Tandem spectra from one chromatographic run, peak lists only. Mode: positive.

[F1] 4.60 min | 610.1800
Ion m/z | 355.0678 | 285.0081 | 221.0829 | 299.0601 | 239.0933 | 149.0440 | 281.0498 | 415.0344 | 400.9819 | 418.9926 | 167.0546 | 344.9752 | 373.0785 | 225.0412
INTENSITY | 999 | 333 | 245 | 243 | 166 | 144 | 108 | 101 | 95 | 85 | 59 | 58 | 20 | 20

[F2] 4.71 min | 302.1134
Ion m/z | 285.0250 | 284.0514 | 243.0533 | 257.0390 | 270.2092 | 153.1319 | 241.2796 | 242.0648 | 233.1466 | 199.1416 | 260.0753 | 84.9826 | 244.1717 | 159.0611
INTENSITY | 999 | 726 | 522 | 345 | 327 | 204 | 185 | 182 | 165 | 119 | 101 | 96 | 84 | 72

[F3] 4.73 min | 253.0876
Ion m/z | 235.1478 | 196.1326 | 178.1718 | 217.2380 | 195.1674 | 197.2369 | 138.1298 | 207.2272 | 153.0959 | 221.1841 | 211.0313 | 226.1283 | 224.1069 | 177.1159
INTENSITY | 999 | 317 | 193 | 176 | 157 | 127 | 121 | 114 | 76 | 73 | 72 | 62 | 55 | 48

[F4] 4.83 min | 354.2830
Ion m/z | 103.0597 | 174.9918 | 337.1713 | 309.2429 | 336.1989 | 266.9081 | 313.2267 | 279.9583 | 322.2548
INTENSITY | 999 | 574 | 410 | 236 | 102 | 47 | 31 | 27 | 24

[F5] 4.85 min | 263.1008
Ion m/z | 245.1035 | 246.2594 | 127.1595 | 219.0122 | 181.0432 | 235.1473 | 248.1459 | 222.0621 | 203.0630 | 206.0763 | 205.0670 | 191.2253 | 231.1783 | 172.2199
INTENSITY | 999 | 559 | 144 | 141 | 114 | 108 | 102 | 98 | 96 | 65 | 64 | 63 | 63 | 62

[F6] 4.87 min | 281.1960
Ion m/z | 263.1887 | 221.1498 | 143.1445 | 235.2421 | 224.1505 | 245.2241 | 264.2188 | 236.1310 | 223.0861 | 175.1675 | 221.9110 | 237.1943 | 253.1397 | 113.0787
INTENSITY | 999 | 415 | 257 | 227 | 169 | 165 | 149 | 114 | 111 | 86 | 84 | 63 | 56 | 55

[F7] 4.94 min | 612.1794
Ion m/z | 357.0657 | 355.0674 | 356.0685 | 221.0831 | 285.0075 | 287.0050 | 299.0601 | 149.0438 | 301.0569 | 239.0930 | 420.9887 | 223.0785 | 283.0468 | 417.0298
INTENSITY | 999 | 718 | 403 | 326 | 317 | 271 | 256 | 233 | 225 | 160 | 130 | 129 | 127 | 122

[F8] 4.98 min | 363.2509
Ion m/z | 247.1052 | 149.0076 | 99.1380 | 345.0863 | 265.1927 | 355.1859 | 222.9370 | 321.0632 | 346.1006 | 300.1153 | 219.1694 | 302.9562 | 305.0879 | 232.7713
INTENSITY | 999 | 322 | 319 | 312 | 249 | 110 | 80 | 69 | 65 | 59 | 50 | 49 | 44 | 44

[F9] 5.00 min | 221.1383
Ion m/z | 178.9586 | 160.9705 | 203.1659 | 137.0652 | 204.2101 | 136.0458 | 133.1260 | 134.9306
INTENSITY | 999 | 304 | 264 | 121 | 56 | 22 | 21 | 20

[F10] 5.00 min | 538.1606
Ion m/z | 301.0574 | 299.0598 | 417.0325 | 149.0440 | 283.0472 | 281.0496 | 300.0600 | 346.9725 | 167.0546 | 361.0236 | 282.0503 | 151.0408 | 416.0372 | 344.9750
INTENSITY | 999 | 954 | 720 | 688 | 543 | 437 | 395 | 351 | 300 | 230 | 201 | 169 | 125 | 117

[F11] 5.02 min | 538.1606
Ion m/z | 521.0278 | 504.9943 | 282.9978 | 280.9967 | 282.0213 | 493.3332 | 480.3824
INTENSITY | 999 | 383 | 127 | 58 | 39 | 30 | 23

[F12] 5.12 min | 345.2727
Ion m/z | 327.1746 | 300.1360 | 328.0369 | 170.9680 | 301.1237 | 303.1394 | 176.0372 | 311.0184 | 243.1943 | 315.0435 | 136.9696 | 263.0283 | 287.0346 | 282.1709
INTENSITY | 999 | 806 | 326 | 257 | 206 | 197 | 167 | 135 | 121 | 100 | 96 | 92 | 89 | 86

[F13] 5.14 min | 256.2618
Ion m/z | 238.2492 | 239.1895 | 199.1788 | 198.1816 | 95.0996 | 211.2051 | 170.8308 | 224.1934 | 208.2300 | 181.1521 | 213.0380 | 195.0610 | 196.1690 | 159.1191
INTENSITY | 999 | 634 | 359 | 192 | 97 | 81 | 79 | 70 | 67 | 66 | 64 | 56 | 53 | 52

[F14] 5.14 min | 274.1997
Ion m/z | 128.9527 | 146.0675 | 196.1105 | 98.9750 | 145.0640 | 159.0790 | 219.0561 | 257.0566 | 203.0298 | 256.1606
INTENSITY | 999 | 720 | 674 | 627 | 523 | 419 | 184 | 147 | 128 | 97

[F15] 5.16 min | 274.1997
Ion m/z | 257.0539 | 256.1055 | 229.1289 | 228.0965 | 159.0788 | 211.1321 | 146.0736 | 243.2523 | 239.1172 | 197.2157 | 153.0811 | 211.8232 | 124.0315 | 198.1463
INTENSITY | 999 | 184 | 149 | 96 | 77 | 56 | 51 | 49 | 45 | 41 | 36 | 28 | 23 | 22

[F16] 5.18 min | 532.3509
Ion m/z | 375.1698 | 431.2317 | 487.2944 | 128.9523 | 319.1079 | 243.2582 | 204.9562 | 473.7908 | 468.2791 | 258.7664 | 107.9531 | 110.8465 | 107.9488
INTENSITY | 999 | 896 | 225 | 43 | 35 | 29 | 28 | 26 | 26 | 23 | 23 | 22 | 22

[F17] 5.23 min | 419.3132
Ion m/z | 275.1099 | 127.0074 | 293.1844 | 401.1123 | 148.9776 | 403.4388 | 373.3171 | 360.2770 | 358.9630 | 99.0711 | 402.1100 | 357.0558 | 268.9700 | 255.1925
INTENSITY | 999 | 455 | 413 | 270 | 182 | 125 | 119 | 107 | 105 | 88 | 88 | 87 | 75 | 70

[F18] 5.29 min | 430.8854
Ion m/z | 320.8854 | 318.9408 | 342.9480 | 413.2188 | 375.2034 | 373.0992 | 342.0653 | 341.0321 | 386.3261 | 211.0003 | 208.9143 | 367.3499 | 385.3168 | 343.7304
INTENSITY | 999 | 658 | 344 | 209 | 161 | 161 | 148 | 125 | 121 | 115 | 90 | 77 | 71 | 70

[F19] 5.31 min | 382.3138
Ion m/z | 103.0299 | 364.1440 | 337.3045 | 365.2691 | 231.1982 | 319.2900 | 175.0297 | 347.1983 | 161.1379 | 323.0311 | 346.1947 | 338.7007 | 350.1492 | 277.2048
INTENSITY | 999 | 526 | 400 | 245 | 230 | 224 | 206 | 192 | 183 | 183 | 156 | 143 | 133 | 106

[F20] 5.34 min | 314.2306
Ion m/z | 255.1248 | 269.1167 | 85.0176 | 297.2160 | 256.0223 | 296.1869 | 153.0901 | 251.2149 | 254.0635 | 135.0700 | 232.2471
INTENSITY | 999 | 207 | 175 | 120 | 104 | 91 | 48 | 46 | 42 | 34 | 21

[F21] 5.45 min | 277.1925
Ion m/z | 259.2280 | 231.0214 | 245.0896 | 202.9813 | 249.2465 | 235.0375 | 221.0500 | 241.1735 | 179.1386 | 202.0543 | 260.2571 | 183.1476 | 216.9844 | 123.0607
INTENSITY | 999 | 871 | 818 | 691 | 447 | 355 | 354 | 353 | 280 | 237 | 223 | 193 | 191 | 185

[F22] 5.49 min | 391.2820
Ion m/z | 279.0623 | 148.9461 | 113.0870 | 261.0117 | 166.9264 | 373.1926 | 280.2658 | 359.1276 | 374.0739 | 335.3116 | 277.7892
INTENSITY | 999 | 921 | 377 | 276 | 252 | 74 | 51 | 44 | 27 | 21 | 20

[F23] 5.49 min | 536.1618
Ion m/z | 299.0599 | 281.0493 | 149.0439 | 415.0343 | 344.9742 | 167.0544 | 359.0262 | 221.0827 | 223.0620 | 239.0932 | 341.0160 | 225.0414 | 326.9640
INTENSITY | 999 | 452 | 411 | 365 | 221 | 174 | 149 | 86 | 76 | 65 | 51 | 35 | 30

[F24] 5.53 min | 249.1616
Ion m/z | 231.1258 | 232.1556 | 161.1291 | 207.1263 | 192.2001 | 187.1609 | 177.0340 | 174.0226 | 221.1592 | 152.0607 | 176.0540 | 189.1187 | 170.0290 | 151.1680
INTENSITY | 999 | 825 | 352 | 241 | 207 | 121 | 117 | 105 | 69 | 65 | 61 | 61 | 56 | 54

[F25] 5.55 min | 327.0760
Ion m/z | 250.9261 | 309.1534 | 299.1918 | 174.9685 | 281.0987 | 282.1497 | 227.0479 | 268.1467 | 267.0747 | 285.1889 | 310.2088 | 251.8495 | 265.0600 | 300.1420
INTENSITY | 999 | 254 | 126 | 91 | 78 | 67 | 65 | 44 | 35 | 33 | 32 | 30 | 27 | 25

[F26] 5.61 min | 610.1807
Ion m/z | 355.0677 | 285.0081 | 221.0828 | 299.0600 | 239.0932 | 149.0439 | 281.0494 | 415.0345 | 418.9920 | 400.9817 | 167.0542 | 344.9739 | 225.0428 | 373.0798
INTENSITY | 999 | 319 | 231 | 220 | 161 | 134 | 107 | 90 | 78 | 76 | 52 | 52 | 25 | 21

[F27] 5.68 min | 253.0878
Ion m/z | 235.1123 | 196.0858 | 236.2297 | 138.1062 | 195.1383 | 178.1237 | 197.0930 | 207.2448 | 217.1512 | 139.0614 | 183.1283 | 182.2351 | 211.1380 | 169.1171
INTENSITY | 999 | 656 | 455 | 247 | 237 | 125 | 110 | 84 | 64 | 63 | 55 | 51 | 51 | 49

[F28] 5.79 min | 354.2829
Ion m/z | 103.0398 | 175.0810 | 337.2224 | 336.2798 | 309.0893 | 211.0713
INTENSITY | 999 | 725 | 389 | 92 | 29 | 23

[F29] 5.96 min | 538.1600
Ion m/z | 301.0572 | 299.0599 | 149.0439 | 417.0319 | 283.0461 | 281.0499 | 300.0602 | 346.9726 | 282.0489 | 167.0547 | 361.0243 | 151.0410 | 150.0433 | 223.0627
INTENSITY | 999 | 749 | 687 | 597 | 456 | 387 | 338 | 272 | 183 | 180 | 178 | 158 | 117 | 113

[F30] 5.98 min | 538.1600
Ion m/z | 521.0463 | 505.0724 | 283.0374 | 280.9656 | 281.9894 | 519.6921 | 493.5561 | 503.2115 | 504.2271
INTENSITY | 999 | 333 | 110 | 97 | 45 | 35 | 26 | 25 | 21

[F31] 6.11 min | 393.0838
Ion m/z | 336.9560 | 375.1934 | 281.1446 | 348.7016 | 333.0231 | 149.9960 | 263.1846 | 97.1239 | 376.9670 | 149.0231 | 339.2165 | 270.9814 | 114.1237 | 296.2362
INTENSITY | 999 | 190 | 138 | 120 | 117 | 109 | 83 | 72 | 64 | 62 | 54 | 51 | 50 | 38

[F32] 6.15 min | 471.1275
Ion m/z | 453.3615 | 426.2743 | 406.2338 | 413.1087 | 410.9806 | 435.2263 | 441.8608 | 177.0606 | 412.0005 | 455.5245 | 152.2009 | 364.9816 | 427.0795 | 337.3971
INTENSITY | 999 | 879 | 609 | 575 | 470 | 374 | 276 | 233 | 222 | 221 | 220 | 220 | 203 | 200

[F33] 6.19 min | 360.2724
Ion m/z | 301.1510 | 360.2726 | 283.1502 | 144.9779 | 85.0325 | 315.1722 | 181.2228 | 199.1803 | 343.0405 | 302.1442 | 297.2867 | 163.2132 | 342.2369 | 299.8463
INTENSITY | 999 | 542 | 512 | 510 | 347 | 222 | 221 | 200 | 149 | 123 | 122 | 100 | 78 | 69

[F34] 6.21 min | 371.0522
Ion m/z | 259.1565 | 329.0219 | 355.1021 | 353.1725 | 241.0474 | 128.9598 | 147.0491 | 354.1038 | 195.0659 | 312.1528 | 310.9653 | 326.2383 | 294.9973 | 312.8750
INTENSITY | 999 | 450 | 395 | 226 | 220 | 181 | 109 | 99 | 88 | 80 | 75 | 61 | 60 | 53

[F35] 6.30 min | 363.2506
Ion m/z | 246.9489 | 345.0107 | 265.0467 | 302.9870 | 327.1332 | 149.1230 | 305.0623 | 176.9991 | 306.1490 | 277.2712 | 319.7924 | 276.1656 | 294.2270 | 286.1444
INTENSITY | 999 | 305 | 270 | 209 | 105 | 91 | 70 | 61 | 58 | 56 | 48 | 41 | 38 | 38

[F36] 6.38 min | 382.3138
Ion m/z | 323.0768 | 103.0349 | 364.2239 | 175.0395 | 365.2299 | 324.1077 | 337.0725 | 347.2263 | 283.1458 | 338.7520 | 204.0857 | 366.3135 | 346.1090 | 340.2610
INTENSITY | 999 | 685 | 585 | 324 | 255 | 173 | 148 | 126 | 97 | 76 | 67 | 63 | 60 | 53

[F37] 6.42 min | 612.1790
Ion m/z | 357.0656 | 355.0668 | 356.0686 | 285.0078 | 221.0829 | 287.0048 | 299.0592 | 149.0439 | 239.0932 | 301.0563 | 223.0786 | 420.9912 | 286.0086 | 402.9787
INTENSITY | 999 | 599 | 453 | 350 | 274 | 239 | 230 | 226 | 195 | 194 | 134 | 120 | 114 | 102

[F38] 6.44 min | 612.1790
Ion m/z | 357.0006 | 355.0016 | 355.9907 | 595.0856 | 554.4586 | 417.0016 | 579.1588 | 283.1941 | 567.7264 | 282.0177 | 593.2225 | 221.0490 | 223.1178 | 372.0145
INTENSITY | 999 | 555 | 419 | 249 | 80 | 63 | 63 | 57 | 56 | 56 | 41 | 39 | 39 | 38

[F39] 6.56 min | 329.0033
Ion m/z | 98.9838 | 174.9911 | 176.9880 | 297.1215 | 187.1109 | 195.0349 | 252.9955 | 269.1742
INTENSITY | 999 | 218 | 105 | 64 | 63 | 42 | 31 | 28

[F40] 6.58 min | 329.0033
Ion m/z | 252.9076 | 250.9983 | 284.1391 | 283.2638 | 311.2227 | 269.1411 | 175.0103 | 186.9494 | 270.2369 | 312.1834 | 177.2152 | 310.1826 | 297.0863 | 267.7819
INTENSITY | 999 | 661 | 271 | 252 | 189 | 165 | 114 | 73 | 43 | 40 | 38 | 36 | 27 | 24

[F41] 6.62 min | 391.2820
Ion m/z | 279.0935 | 148.9733 | 113.0686 | 261.0754 | 167.0777 | 373.3557 | 331.1681 | 374.1819 | 332.1450 | 327.9759 | 355.1859 | 211.2222 | 329.2476 | 347.2255
INTENSITY | 999 | 955 | 375 | 278 | 105 | 96 | 70 | 58 | 55 | 46 | 35 | 33 | 23 | 23

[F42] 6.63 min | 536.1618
Ion m/z | 299.0601 | 281.0496 | 149.0440 | 415.0343 | 344.9745 | 167.0544 | 359.0260 | 221.0831 | 223.0623 | 341.0164 | 239.0936 | 184.0720 | 326.9620 | 225.0413
INTENSITY | 999 | 481 | 423 | 389 | 227 | 182 | 162 | 97 | 93 | 68 | 60 | 42 | 30 | 25

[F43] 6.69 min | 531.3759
Ion m/z | 513.3079 | 495.0952 | 471.1660 | 514.2609 | 487.0766 | 415.0276 | 472.0739 | 346.9457 | 469.7730 | 473.0599 | 413.2631 | 341.0441 | 401.1194 | 499.4276
INTENSITY | 999 | 449 | 296 | 215 | 210 | 180 | 162 | 157 | 157 | 154 | 132 | 130 | 108 | 108

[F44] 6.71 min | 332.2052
Ion m/z | 287.1065 | 314.1659 | 315.0983 | 297.0986 | 249.1039 | 113.0685 | 255.0304 | 169.0565 | 211.0753 | 296.1058 | 253.9484 | 221.2263 | 295.2350 | 185.1948
INTENSITY | 999 | 635 | 379 | 183 | 144 | 138 | 130 | 119 | 117 | 94 | 78 | 74 | 73 | 71

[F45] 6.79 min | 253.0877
Ion m/z | 235.1036 | 196.1598 | 236.1466 | 211.0069 | 178.1050 | 195.0900 | 221.1945 | 192.9915 | 98.1339 | 217.2234 | 244.7441 | 137.0015 | 165.0495 | 174.9880
INTENSITY | 999 | 555 | 272 | 143 | 125 | 123 | 106 | 71 | 47 | 41 | 35 | 33 | 33 | 29

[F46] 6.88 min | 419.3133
Ion m/z | 275.0370 | 401.0631 | 293.0645 | 402.2933 | 358.7865 | 359.9558 | 383.0425 | 374.7271 | 373.8393 | 360.6758 | 403.2166 | 337.0698 | 307.1513 | 278.2347
INTENSITY | 999 | 539 | 434 | 370 | 269 | 228 | 194 | 184 | 173 | 154 | 137 | 122 | 120 | 116

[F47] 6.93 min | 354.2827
Ion m/z | 102.9979 | 175.0059 | 337.1442 | 336.3141 | 309.1961 | 294.0849
INTENSITY | 999 | 739 | 335 | 128 | 45 | 35

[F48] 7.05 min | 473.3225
Ion m/z | 455.2291 | 437.2943 | 409.2513 | 415.3279 | 456.2308 | 428.4940 | 413.3116 | 391.3347 | 438.0358 | 430.1489 | 427.2878 | 417.2944 | 397.4649 | 419.2603
INTENSITY | 999 | 753 | 317 | 242 | 195 | 177 | 156 | 131 | 113 | 108 | 107 | 93 | 85 | 80

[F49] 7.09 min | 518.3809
Ion m/z | 501.4316 | 500.5010 | 473.2161 | 474.7488 | 499.6535 | 184.0625 | 458.0273 | 419.2138 | 218.1844 | 486.3080 | 205.1592 | 175.0703 | 459.8153 | 460.7069
INTENSITY | 999 | 797 | 682 | 521 | 479 | 354 | 261 | 256 | 254 | 250 | 248 | 235 | 232 | 224

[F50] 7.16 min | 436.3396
Ion m/z | 391.2294 | 419.2456 | 418.3870 | 373.3317 | 377.0291 | 392.0719 | 390.1926 | 324.3434 | 99.0603 | 285.1679 | 362.1556 | 305.1143 | 375.9533 | 375.0864
INTENSITY | 999 | 291 | 143 | 110 | 87 | 78 | 76 | 74 | 60 | 52 | 51 | 46 | 45 | 44

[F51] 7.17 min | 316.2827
Ion m/z | 257.1725 | 256.9633 | 153.1374 | 274.9744 | 204.1037 | 128.9531 | 235.2065 | 155.1405 | 178.1547 | 211.1921 | 120.0220 | 136.0525
INTENSITY | 999 | 941 | 835 | 556 | 502 | 278 | 243 | 178 | 162 | 162 | 154 | 148

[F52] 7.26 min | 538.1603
Ion m/z | 301.0570 | 149.0438 | 299.0598 | 283.0464 | 281.0493 | 346.9718 | 300.0596 | 167.0543 | 417.0332 | 361.0230 | 151.0405 | 344.9738 | 282.0483 | 345.9744
INTENSITY | 999 | 965 | 941 | 533 | 493 | 436 | 420 | 382 | 300 | 268 | 221 | 195 | 168 | 127

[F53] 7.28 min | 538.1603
Ion m/z | 521.1654 | 505.0446 | 520.2704 | 283.0187 | 281.0643 | 282.0353 | 521.8376 | 478.9769 | 529.8913 | 519.1675
INTENSITY | 999 | 316 | 106 | 88 | 62 | 56 | 48 | 23 | 22 | 20

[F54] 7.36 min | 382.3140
Ion m/z | 175.1078 | 103.0663 | 364.2917 | 365.3598 | 337.3060 | 319.3491 | 322.1075 | 323.1062 | 338.9367 | 367.1836 | 351.2614 | 308.0911 | 347.2108 | 296.9803
INTENSITY | 999 | 912 | 839 | 541 | 418 | 298 | 190 | 176 | 155 | 108 | 104 | 100 | 98 | 94

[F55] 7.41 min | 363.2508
Ion m/z | 247.0126 | 345.1480 | 302.9852 | 265.1010 | 148.9671 | 319.9751 | 346.2769 | 327.1960 | 305.0108 | 206.0690 | 300.0384 | 317.1632 | 219.1997 | 303.8468
INTENSITY | 999 | 317 | 274 | 230 | 149 | 105 | 105 | 99 | 96 | 69 | 53 | 52 | 51 | 30

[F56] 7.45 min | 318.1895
Ion m/z | 301.1209 | 300.1479 | 255.2282 | 273.1041 | 259.1336 | 113.1284 | 243.2350 | 246.0268 | 272.2245 | 276.1730 | 282.1748 | 260.1025 | 255.9859 | 261.2247
INTENSITY | 999 | 362 | 297 | 131 | 86 | 71 | 46 | 43 | 35 | 31 | 25 | 25 | 25 | 24

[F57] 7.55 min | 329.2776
Ion m/z | 98.9837 | 187.1106 | 128.9530 | 195.0341 | 269.1497 | 174.9908 | 187.0740 | 268.2607 | 176.9899 | 227.1317 | 199.1111 | 269.1850 | 255.1155 | 209.0926
INTENSITY | 999 | 155 | 116 | 46 | 44 | 42 | 36 | 35 | 33 | 32 | 30 | 29 | 28 | 28

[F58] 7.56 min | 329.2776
Ion m/z | 253.0115 | 250.9091 | 311.1715 | 312.0911 | 187.0937 | 284.3204 | 269.2216 | 271.1606 | 272.1434 | 253.8365 | 270.0772 | 287.1128 | 177.0812 | 211.2401
INTENSITY | 999 | 550 | 434 | 173 | 140 | 137 | 108 | 99 | 99 | 72 | 71 | 61 | 47 | 42

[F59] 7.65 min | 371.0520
Ion m/z | 259.1046 | 355.0241 | 329.0074 | 241.1613 | 128.9638 | 353.1638 | 147.0771 | 194.9799 | 310.9626 | 268.0468 | 327.0010 | 269.1696 | 352.3984 | 329.9499
INTENSITY | 999 | 621 | 419 | 393 | 370 | 278 | 251 | 187 | 181 | 110 | 104 | 89 | 86 | 70

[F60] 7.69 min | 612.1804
Ion m/z | 357.0462 | 355.0723 | 356.1116 | 556.1614 | 595.2148 | 373.0651 | 594.3539 | 371.8049 | 282.0424 | 357.8763 | 579.1444 | 567.4772 | 268.9635 | 593.5900
INTENSITY | 999 | 506 | 434 | 147 | 92 | 85 | 78 | 74 | 66 | 66 | 65 | 61 | 56 | 48

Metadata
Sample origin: Mus musculus
This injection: material: lung; method: LC-MS/MS lipidomics, HSS T3 column, Velos Orbitrap, positive mode; strain: C57BL/6J
Dataset: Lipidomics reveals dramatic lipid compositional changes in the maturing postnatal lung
